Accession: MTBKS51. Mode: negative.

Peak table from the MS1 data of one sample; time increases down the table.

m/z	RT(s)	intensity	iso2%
100.928	350	1.0e1	-
640.071	350	8.1e0	-
183.012	350	2.0e1	-
173.873	350	1.0e1	-
134.890	350	6.3e0	-
180.897	350	4.1e0	-
146.937	351	2.0e1	-
118.993	351	8.1e0	-
103.919	352	1.1e1	-
179.105	353	9.1e0	-
819.248	353	5.1e0	-
125.874	353	1.0e1	-
567.208	353	6.1e0	-
127.871	353	5.4e0	-
570.067	354	6.1e0	-
723.338	354	7.1e0	-
118.989	355	1.2e1	-
133.010	355	1.0e1	-
160.890	355	5.1e0	-
519.307	356	3.2e1	-
430.112	356	3.0e1	-
677.118	356	2.9e1	-
521.323	357	3.1e1	-
162.979	357	1.1e1	-
174.873	357	7.1e0	-
835.316	358	3.5e1	-
100.928	358	7.1e0	-
496.092	358	3.2e1	-
573.016	359	3.3e1	-
336.033	359	2.6e1	-
993.166	359	2.4e1	-
1487.242	359	1.9e1	-
445.110	359	6.1e0	-
957.209	359	2.4e1	-
564.988	359	2.3e1	-
720.934	359	1.5e1	-
562.074	359	1.3e1	-
462.076	359	1.1e1	-
612.978	359	6.1e0	-
560.053	360	2.5e1	-
115.918	360	2.0e1	-
444.095	360	1.9e1	-
290.987	360	1.7e1	-
592.174	360	1.6e1	-
615.991	360	1.2e1	-
312.978	360	1.1e1	-
481.339	360	6.4e0	-
518.063	360	3.9e1	-
152.889	360	2.7e1	-
521.330	360	1.9e1	-
146.929	360	7.1e0	-
183.014	361	1.9e1	-
476.311	361	1.5e1	-
103.920	361	1.0e1	-
644.021	361	8.1e0	-
496.083	361	3.3e1	-
152.893	361	2.7e1	-
558.061	361	2.1e1	-
1024.122	361	1.8e1	-
692.939	361	1.0e1	-
186.857	361	1.0e1	-
371.107	362	2.0e1	-
765.370	362	1.4e1	-
613.969	362	1.3e1	-
498.086	362	1.3e1	-
481.109	362	3.6e1	-
1014.309	362	1.0e1	-
353.098	363	3.3e1	-
448.078	364	9.1e0	-
100.932	364	1.2e1	-
146.941	364	1.0e1	-
428.095	365	2.1e1	-
165.899	366	3.0e0	-
677.122	367	2.0e1	-
144.920	367	1.1e1	-
619.309	367	1.2e1	-
118.990	367	9.9e0	-
429.172	368	2.5e1	-
162.984	368	1.0e1	-
145.928	368	8.1e0	-
225.109	369	2.1e1	-
691.070	370	8.1e0	-
789.256	370	2.4e1	-
115.918	370	2.0e1	-
229.020	370	5.1e0	-
592.166	371	2.8e1	-
640.087	371	2.5e1	-
183.010	371	1.6e1	-
134.893	371	8.1e0	-
223.057	371	8.1e0	-
821.314	372	1.8e1	-
521.313	372	1.6e1	-
114.939	372	6.6e0	-
837.281	372	5.1e0	-
821.301	373	2.1e1	-
577.296	373	1.1e1	-
101.942	373	6.7e0	-
150.917	373	4.1e0	-
790.242	373	1.3e1	-
112.985	373	6.1e0	-
133.011	373	4.1e0	-
146.933	374	1.5e1	-
100.930	374	1.2e1	-
122.894	374	5.1e0	-
178.976	375	1.1e1	-
174.867	375	8.1e0	-
114.932	375	7.4e0	-
123.904	375	6.2e0	-
162.977	377	1.6e1	-
125.920	377	7.1e0	-
520.319	377	1.8e1	-
640.104	378	3.7e1	-
641.097	378	2.6e1	-
803.284	378	1.0e1	-
101.938	378	7.1e0	-
125.873	379	1.4e1	-
162.983	379	1.3e1	-
206.970	379	1.8e1	-
134.986	379	1.2e1	-
501.304	380	7.1e0	-
592.155	380	1.6e1	-
179.106	381	3.0e1	-
223.095	381	1.7e1	-
100.933	381	1.6e1	-
595.089	381	1.2e1	-
659.258	381	7.4e0	-
104.922	381	6.1e0	-
638.127	381	6.1e0	-
562.325	381	5.9e0	-
595.103	382	1.5e1	-
469.768	382	8.0e0	-
133.009	383	1.0e1	-
114.931	383	8.1e0	-
125.924	383	5.1e0	-
115.917	384	2.2e1	-
125.876	384	1.6e1	-
183.006	385	1.2e1	-
174.879	385	7.6e0	-
118.989	386	8.1e0	-
393.027	386	6.2e0	-
438.023	386	1.7e1	-
677.117	387	1.1e1	-
545.313	387	1.0e1	-
178.975	387	8.1e0	-
117.929	387	1.2e1	-
170.867	388	3.0e0	-
605.344	388	2.8e1	-
145.929	389	1.1e1	-
124.889	389	4.1e0	-
519.307	389	1.8e1	-
206.969	390	1.9e1	-
562.309	390	7.1e0	-
114.933	391	9.1e0	-
125.874	391	2.0e1	-
145.934	391	6.4e0	-
563.336	392	7.1e0	-
127.867	392	1.3e1	-
352.840	392	6.1e0	-
708.112	392	3.0e0	-
603.326	393	2.9e1	-
146.937	393	1.7e1	-
157.867	393	4.1e0	-
471.181	394	2.4e1	-
114.939	394	8.1e0	-
561.314	395	2.1e1	-
153.869	395	6.7e0	-
112.980	396	8.1e0	-
178.976	396	9.1e0	-
619.316	397	1.3e1	-
170.870	397	4.1e0	-
183.012	397	1.7e1	-
178.982	397	8.1e0	-
122.891	397	5.1e0	-
100.937	398	9.1e0	-
123.901	398	6.6e0	-
521.305	398	4.1e0	-
134.986	398	1.2e1	-
225.105	399	9.1e0	-
101.938	399	7.1e0	-
103.918	399	1.5e1	-
677.132	400	1.2e1	-
118.989	400	8.1e0	-
117.928	401	1.5e1	-
144.917	401	8.1e0	-
490.101	402	1.4e1	-
172.867	402	1.0e1	-
127.866	402	1.8e1	-
115.919	403	2.0e1	-
125.871	403	1.6e1	-
534.054	403	1.6e1	-
118.994	403	1.1e1	-
123.902	403	6.1e0	-
501.291	403	6.1e0	-
100.927	405	1.4e1	-
645.247	405	9.1e0	-
100.933	406	1.4e1	-
134.990	406	9.4e0	-
603.326	407	2.5e1	-
492.112	407	1.3e1	-
561.329	407	7.1e0	-
112.985	407	6.1e0	-
102.947	408	3.0e1	-
445.134	408	1.8e1	-
127.869	408	1.4e1	-
162.976	408	1.1e1	-
183.013	408	2.2e1	-
162.834	409	7.1e0	-
604.348	409	4.1e0	-
444.127	409	2.4e1	-
178.856	409	3.0e0	-
125.923	410	8.8e0	-
118.990	410	7.9e0	-
135.898	410	6.2e0	-
160.839	410	6.1e0	-
178.971	410	1.2e1	-
125.872	411	2.8e1	-
751.391	411	9.1e0	-
137.005	411	3.6e1	-
103.920	411	1.3e1	-
127.869	413	1.5e1	-
543.290	413	8.1e0	-
146.887	413	4.1e0	-
134.985	413	1.5e1	-
174.883	413	7.1e0	-
180.894	413	5.1e0	-
173.868	414	1.1e1	-
444.133	414	2.3e1	-
117.926	414	1.9e1	-
215.869	414	9.1e0	-
218.866	414	8.1e0	-
114.935	414	7.1e0	-
118.989	415	7.1e0	-
103.915	415	1.1e1	-
162.838	416	7.1e0	-
144.917	417	8.1e0	-
136.901	417	6.1e0	-
150.909	418	4.1e0	-
206.970	418	2.2e1	-
115.917	419	2.3e1	-
125.871	420	1.9e1	-
262.859	420	7.1e0	-
102.947	421	2.6e1	-
118.988	421	9.9e0	-
162.833	421	6.1e0	-
173.862	421	1.2e1	-
123.898	421	7.1e0	-
601.291	422	3.0e0	-
101.932	422	6.1e0	-
162.922	423	3.0e0	-
162.979	423	1.6e1	-
162.837	424	1.2e1	-
476.069	424	3.0e0	-
110.939	424	3.0e0	-
146.889	424	5.1e0	-
146.935	425	1.6e1	-
125.927	425	1.0e1	-
101.935	425	8.1e0	-
187.846	425	6.1e0	-
469.779	425	5.1e0	-
124.892	425	3.0e0	-
129.860	426	4.1e0	-
134.983	427	1.3e1	-
147.886	427	4.1e0	-
208.834	428	5.1e0	-
117.925	428	1.1e1	-
123.895	428	5.5e0	-
122.897	428	5.0e0	-
206.968	429	1.6e1	-
127.944	430	4.1e0	-
134.891	430	1.5e1	-
141.866	430	5.1e0	-
114.933	431	1.0e1	-
151.881	431	5.1e0	-
165.895	431	3.0e0	-
379.774	431	3.0e0	-
100.930	431	1.9e1	-
145.927	431	1.4e1	-
168.840	431	3.0e0	-
103.917	432	1.8e1	-
172.864	432	6.1e0	-
492.089	432	5.1e0	-
197.854	432	3.0e0	-
459.760	432	3.0e0	-
162.980	432	1.9e1	-
117.929	433	1.6e1	-
152.892	434	2.0e0	-
137.005	435	3.6e1	-
183.014	435	1.6e1	-
218.869	435	6.1e0	-
127.936	435	3.0e0	-
134.894	435	1.0e1	-
112.983	436	5.1e0	-
146.939	436	1.6e1	-
102.947	437	2.6e1	-
851.400	437	2.0e0	-
206.970	437	2.1e1	-
125.870	438	2.8e1	-
144.922	438	1.1e1	-
145.931	438	9.7e0	-
163.841	438	5.1e0	-
169.888	438	5.1e0	-
163.867	438	3.0e0	-
207.833	438	7.1e0	-
109.929	438	2.0e0	-
100.931	439	1.3e1	-
178.974	439	8.1e0	-
118.942	439	5.1e0	-
685.296	439	2.0e0	-
190.881	440	3.0e0	-
146.935	440	1.5e1	-
999.325	441	3.0e0	-
180.903	441	3.0e0	-
136.893	441	7.1e0	-
178.854	441	4.1e0	-
170.871	441	3.0e0	-
152.908	442	4.1e0	-
154.945	442	3.0e0	-
730.021	442	3.0e0	-
157.865	443	5.1e0	-
134.987	443	1.3e1	-
122.897	444	6.1e0	-
184.862	444	3.0e0	-
128.925	445	3.0e0	-
143.870	445	4.1e0	-
125.923	446	7.1e0	-
136.888	446	5.1e0	-
197.850	446	3.8e0	-
125.876	447	2.3e1	-
134.890	447	1.1e1	-
190.925	447	7.5e0	-
174.879	447	7.1e0	-
135.905	448	9.1e0	-
101.024	448	4.1e0	-
127.868	448	2.0e1	-
242.177	448	1.8e1	-
168.831	448	5.1e0	-
117.924	449	2.0e1	-
589.339	449	8.1e0	-
250.833	449	3.0e0	-
132.861	449	2.3e0	-
162.836	450	8.1e0	-
205.839	450	6.1e0	-
329.229	450	6.1e0	-
893.495	450	2.0e0	-
190.862	450	5.1e0	-
143.938	450	4.1e0	-
217.865	451	9.1e0	-
162.980	451	1.4e1	-
100.933	452	2.3e1	-
195.809	452	8.1e0	-
146.938	452	2.2e1	-
134.986	452	1.1e1	-
114.935	453	1.2e1	-
180.896	453	6.1e0	-
122.893	453	5.1e0	-
231.858	453	5.1e0	-
605.356	453	4.1e0	-
750.632	453	3.0e0	-
215.860	453	6.1e0	-
141.863	453	5.1e0	-
176.861	454	3.0e0	-
120.890	454	2.7e0	-
966.421	454	2.0e0	-
134.896	455	1.5e1	-
102.946	455	2.7e1	-
112.989	455	4.1e0	-
125.923	456	6.1e0	-
103.917	456	1.2e1	-
136.899	456	6.1e0	-
127.904	456	3.0e0	-
129.938	457	4.1e0	-
105.933	457	3.0e0	-
163.857	457	6.1e0	-
126.882	458	2.0e0	-
125.926	459	1.3e1	-
162.983	459	1.0e1	-
119.912	459	5.1e0	-
190.873	459	5.1e0	-
215.867	459	1.2e1	-
881.401	459	3.0e0	-
550.082	459	2.0e0	-
133.005	459	2.0e0	-
134.985	460	1.4e1	-
155.864	460	6.7e0	-
103.918	461	1.5e1	-
112.982	461	5.1e0	-
168.826	461	4.1e0	-
151.929	461	3.9e0	-
200.853	461	2.0e0	-
1105.049	461	2.0e0	-
217.868	461	1.4e1	-
178.978	461	9.1e0	-
603.328	461	6.1e0	-
721.400	461	2.0e0	-
127.867	462	2.1e1	-
190.920	462	6.1e0	-
165.857	462	2.0e0	-
223.822	462	2.0e0	-
157.860	462	5.1e0	-
335.807	462	3.0e0	-
